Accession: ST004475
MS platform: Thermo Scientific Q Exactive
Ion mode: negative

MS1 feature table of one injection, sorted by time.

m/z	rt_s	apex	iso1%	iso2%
303.145	266	6.1e4	-	-
167.071	266	5.9e4	-	-
281.108	266	5.6e4	-	-
110.025	266	5.4e4	-	-
391.197	266	5.2e4	-	-
421.244	266	4.8e4	-	-
357.192	266	4.7e4	-	-
87.020	266	4.6e4	-	-
177.092	266	4.5e4	-	-
195.077	266	4.4e4	-	-
83.050	266	4.1e4	-	-
259.155	266	4.1e4	-	-
235.118	266	4.0e4	-	-
245.139	266	3.9e4	-	-
331.140	266	3.8e4	-	-
319.140	266	3.7e4	-	-
201.049	266	3.6e4	-	-
433.244	266	3.6e4	-	-
80.965	266	3.5e4	-	-
403.233	266	3.5e4	-	-
170.082	266	3.5e4	-	-
285.134	266	3.4e4	-	-
327.181	266	3.2e4	-	-
254.106	266	3.2e4	-	-
313.165	266	3.1e4	-	-
301.129	266	3.0e4	-	-
389.182	266	3.0e4	-	-
246.003	266	3.0e4	-	-
155.083	266	2.7e4	-	-
125.024	266	2.7e4	-	-
431.228	266	2.6e4	-	-
114.056	267	3.1e5	-	-
99.045	267	1.6e5	-	-
161.082	267	1.1e5	-	-
315.181	267	3.4e4	-	-
225.052	267	3.4e4	-	-
161.884	267	3.3e4	-	-
127.007	267	3.3e4	-	-
231.087	267	1.4e5	-	-
95.025	267	9.5e4	-	-
269.139	267	3.3e4	-	-
146.908	268	3.1e5	-	-
141.071	268	2.8e5	-	-
121.072	268	3.9e4	-	-
176.984	268	3.5e4	-	-
120.018	268	3.4e4	-	-
162.020	268	3.0e4	-	-
222.096	269	2.9e4	-	-
148.906	269	1.5e5	-	-
83.001	269	4.8e4	-	-
124.984	270	1.9e5	-	-
182.921	270	1.0e5	-	-
426.198	270	3.8e4	-	-
87.003	271	3.0e4	-	-
105.046	272	3.4e4	-	-
236.005	272	2.7e4	-	-
140.963	273	3.0e5	-	-
148.906	274	1.2e5	-	-
101.981	274	3.2e4	-	-
179.919	275	4.4e4	-	-
203.930	275	3.1e4	-	-
168.013	276	2.9e4	-	-
141.072	276	1.2e5	-	-
269.964	276	3.6e4	-	-
105.955	276	3.3e4	-	-
310.996	276	2.6e4	-	-
328.006	278	2.8e4	-	-
182.921	278	1.4e5	-	-
311.975	278	5.1e4	-	-
123.989	279	3.0e4	-	-
353.007	279	2.9e4	-	-
207.990	279	2.6e4	-	-
288.013	279	6.2e4	-	-
525.665	279	3.0e4	-	-
142.925	279	2.8e4	-	-
141.070	281	3.0e5	-	-
182.921	281	1.3e5	-	-
105.955	281	5.4e4	-	-
148.906	282	1.1e5	-	-
239.087	282	2.9e4	-	-
123.963	282	1.2e5	-	-
116.032	282	9.1e4	-	-
161.936	282	2.9e4	-	-
123.045	282	2.8e4	-	-
140.963	283	2.9e5	-	-
222.135	283	2.5e5	9	-
160.935	284	2.4e5	-	-
148.906	284	1.0e5	-	-
159.939	285	9.6e4	-	-
310.091	285	6.1e4	-	-
184.919	285	6.6e4	-	-
204.970	287	5.5e4	-	-
182.921	288	1.5e5	-	-
141.071	289	2.8e5	-	-
253.217	289	3.0e4	-	-
146.046	290	8.8e4	-	-
116.112	290	4.7e4	-	-
83.001	290	3.8e4	-	-
121.073	290	2.8e4	-	-
83.050	290	2.9e4	-	-
